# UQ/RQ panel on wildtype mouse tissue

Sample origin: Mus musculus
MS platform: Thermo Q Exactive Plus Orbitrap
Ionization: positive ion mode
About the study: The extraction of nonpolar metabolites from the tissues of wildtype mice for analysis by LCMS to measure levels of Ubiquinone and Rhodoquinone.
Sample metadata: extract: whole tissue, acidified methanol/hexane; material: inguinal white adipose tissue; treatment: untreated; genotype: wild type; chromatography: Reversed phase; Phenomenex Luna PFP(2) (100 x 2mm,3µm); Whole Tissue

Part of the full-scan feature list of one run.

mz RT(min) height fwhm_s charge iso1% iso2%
632.486 9.21 1.5e4 4 - - -
797.567 9.21 2.0e4 2 - - -
795.610 9.21 1.8e4 1 - - -
823.610 9.21 1.8e4 2 - - -
730.555 9.21 1.5e4 2 - - -
839.669 9.21 4.3e4 11 - - -
899.742 9.21 2.9e4 2 - - -
930.660 9.21 2.0e4 2 - - -
751.528 9.21 1.6e4 2 - - -
767.532 9.21 1.5e4 1 - - -
677.480 9.22 2.2e4 4 - - -
861.620 9.22 2.0e4 1 - - -
786.590 9.22 1.8e4 4 - - -
837.614 9.22 2.5e4 2 - - -
945.725 9.22 2.4e4 2 - - -
925.694 9.22 4.9e4 2 - - -
737.543 9.22 2.2e4 7 - - -
856.654 9.22 2.0e4 4 - - -
673.494 9.22 2.2e4 1 - - -
879.754 9.22 2.1e4 1 - - -
649.452 9.22 2.0e4 1 - - -
969.734 9.22 1.8e4 2 - - -
731.552 9.23 1.7e4 1 - - -
688.534 9.23 2.1e4 2 - - -
874.804 9.23 1.8e4 2 - - -
726.455 9.23 1.7e4 2 - - -
853.621 9.23 2.0e4 2 - - -
716.549 9.23 1.6e4 6 - - -
810.552 9.24 1.6e4 6 - - -
837.603 9.24 2.8e4 2 - - -
642.514 9.24 1.7e4 9 1 48 -
750.519 9.24 1.6e4 2 - - -
811.582 9.24 3.6e4 4 - - -
903.642 9.24 3.3e4 1 - - -
945.711 9.24 2.8e4 1 1 56 -
621.436 9.24 2.8e4 16 - - -
787.584 9.24 2.3e4 2 - - -
809.584 9.24 2.2e4 2 - - -
930.675 9.24 2.2e4 2 - - -
965.712 9.24 2.1e4 11 - - -
788.596 9.24 2.1e4 4 - - -
838.625 9.24 2.0e4 2 - - -
823.595 9.24 1.9e4 2 - - -
795.601 9.24 1.7e4 1 - - -
955.714 9.24 1.7e4 3 - - -
810.572 9.24 1.6e4 3 - - -
807.584 9.24 1.5e4 5 - - -
674.502 9.24 1.5e4 2 - - -
879.650 9.25 4.4e4 19 1 57 -
847.627 9.25 1.7e4 5 - - -
969.726 9.25 1.6e4 7 1 82 -
948.694 9.25 1.5e4 3 - - -
751.535 9.25 1.5e4 5 - - -
729.539 9.25 1.5e4 5 - - -
767.544 9.25 1.5e4 9 - - -
649.447 9.25 2.3e4 9 - - -
947.691 9.26 3.0e4 1 - - -
811.569 9.26 2.7e4 2 - - -
809.580 9.26 2.5e4 3 - - -
727.449 9.26 2.1e4 5 - - -
757.576 9.26 2.1e4 3 - - -
853.632 9.26 2.0e4 1 - - -
759.563 9.26 1.9e4 6 - - -
605.418 9.26 1.7e4 2 - - -
769.590 9.26 1.6e4 3 - - -
950.688 9.26 2.3e4 5 - - -
967.717 9.26 2.1e4 4 - - -
963.704 9.26 1.9e4 1 - - -
786.582 9.26 1.6e4 2 - - -
945.726 9.26 2.6e4 2 - - -
835.579 9.26 2.1e4 3 - - -
864.648 9.26 2.1e4 2 - - -
879.736 9.26 1.9e4 2 - - -
821.617 9.26 1.7e4 2 - - -
902.697 9.27 1.7e4 1 - - -
853.617 9.27 1.7e4 1 - - -
961.716 9.27 1.7e4 10 - - -
817.588 9.27 1.5e4 8 - - -
840.682 9.27 2.3e4 2 - - -
635.462 9.27 1.9e4 11 - - -
930.663 9.27 2.2e4 4 - - -
812.613 9.27 1.7e4 1 - - -
797.619 9.27 1.6e4 1 - - -
727.468 9.28 1.5e4 2 - - -
730.561 9.28 1.5e4 16 - - -
855.652 9.28 4.0e4 1 - - -
839.669 9.28 3.7e4 3 - - -
619.444 9.28 2.1e4 3 - - -
757.586 9.28 2.0e4 8 - - -
673.484 9.28 2.0e4 2 1 54 -
774.576 9.28 1.9e4 11 - - -
901.681 9.28 1.8e4 1 - - -
874.803 9.28 1.7e4 2 - - -
833.607 9.28 1.5e4 1 1 55 -
638.603 9.28 1.9e4 3 - - -
755.568 9.28 1.8e4 2 - - -
797.572 9.29 2.0e4 1 - - -
953.717 9.29 2.5e4 6 - - -
649.451 9.29 2.3e4 1 - - -
942.720 9.29 2.3e4 12 - - -
713.432 9.29 2.0e4 7 - - -
847.619 9.29 1.6e4 1 - - -
927.706 9.29 3.6e4 1 - - -
827.605 9.29 1.9e4 2 - - -
823.597 9.29 1.8e4 1 - - -
732.551 9.29 1.8e4 3 - - -
751.523 9.30 1.6e4 1 - - -
659.531 9.30 1.4e4 2 - - -
771.596 9.30 1.6e4 1 - - -
645.455 9.30 2.1e4 3 - - -
861.618 9.30 1.8e4 3 - - -
887.698 9.30 4.5e4 1 - - -
825.580 9.30 2.2e4 9 - - -
856.648 9.30 2.2e4 5 - - -
835.588 9.30 2.1e4 1 1 54 -
726.452 9.30 1.7e4 4 - - -
947.695 9.31 2.3e4 1 - - -
649.443 9.31 2.1e4 1 - - -
675.508 9.31 1.7e4 2 - - -
781.596 9.31 1.7e4 1 - - -
791.557 9.31 1.6e4 11 - - -
950.704 9.31 2.0e4 2 - - -
837.614 9.31 2.8e4 4 - - -
743.532 9.31 1.6e4 6 - - -
827.588 9.31 1.9e4 1 - - -
614.491 9.31 1.6e4 3 - - -
903.668 9.32 3.6e4 37 - - -
795.597 9.32 1.6e4 1 - - -
872.773 9.32 2.1e4 1 - - -
925.698 9.32 4.9e4 2 - - -
799.569 9.32 3.0e4 4 - - -
673.488 9.32 2.5e4 3 - - -
861.621 9.32 2.3e4 3 - - -
810.568 9.32 1.8e4 2 - - -
904.674 9.32 1.6e4 2 - - -
843.723 9.33 2.5e4 3 - - -
880.662 9.33 2.4e4 2 - - -
759.561 9.33 1.9e4 3 - - -
731.551 9.33 1.9e4 3 - - -
878.744 9.33 1.5e4 1 - - -
757.575 9.33 2.5e4 2 - - -
835.587 9.33 2.3e4 3 - - -
859.674 9.33 2.0e4 2 - - -
954.733 9.33 1.8e4 11 - - -
786.588 9.33 1.6e4 3 - - -
957.711 9.33 1.5e4 2 - - -
829.633 9.33 1.9e4 1 - - -
880.645 9.33 1.8e4 1 - - -
727.460 9.33 1.7e4 2 - - -
888.679 9.33 1.7e4 2 - - -
833.591 9.33 1.5e4 1 1 55 -
716.551 9.34 1.6e4 6 - - -
815.631 9.34 1.5e4 2 - - -
653.470 9.34 1.6e4 8 - - -
901.703 9.34 2.9e4 1 - - -
809.579 9.34 2.3e4 3 - - -
812.605 9.34 1.9e4 2 - - -
880.753 9.34 1.6e4 3 - - -
947.686 9.35 3.1e4 7 - - -
726.464 9.35 1.7e4 4 - - -
899.731 9.35 2.7e4 1 - - -
945.724 9.35 2.6e4 1 - - -
864.647 9.35 2.3e4 3 - - -
793.580 9.35 2.0e4 4 - - -
745.540 9.35 1.8e4 3 - - -
713.450 9.35 1.6e4 2 - - -
659.532 9.35 1.6e4 1 - - -
811.572 9.35 3.2e4 2 - - -
645.445 9.35 2.0e4 2 - - -
950.687 9.35 2.0e4 3 - - -
963.716 9.35 2.0e4 11 - - -
814.614 9.35 1.6e4 1 - - -
785.570 9.36 3.3e4 11 - - -
856.646 9.36 2.0e4 1 - - -
967.706 9.36 2.0e4 4 - - -
839.669 9.36 3.8e4 5 - - -
788.601 9.36 2.1e4 10 - - -
965.704 9.36 1.8e4 1 - - -
838.613 9.36 1.8e4 2 - - -
771.602 9.36 1.7e4 2 - - -
726.452 9.36 1.7e4 5 - - -
955.704 9.36 1.6e4 1 - - -
862.769 9.36 1.5e4 2 - - -
828.623 9.36 1.5e4 2 - - -
619.444 9.36 2.1e4 1 - - -
786.587 9.36 1.9e4 2 - - -
878.745 9.36 1.9e4 6 - - -
710.514 9.36 1.5e4 6 - - -
677.474 9.37 2.3e4 9 - - -
639.414 9.37 2.2e4 15 - - -
864.660 9.37 1.9e4 2 - - -
651.451 9.37 1.5e4 9 - - -
614.494 9.37 1.7e4 1 - - -
924.753 9.37 4.1e4 2 - - -
872.766 9.37 3.1e4 15 - - -
752.509 9.37 2.1e4 20 - - -
619.438 9.37 2.1e4 6 - - -
847.626 9.37 1.6e4 6 - - -
750.529 9.37 1.5e4 6 - - -
927.699 9.37 4.5e4 17 - - -
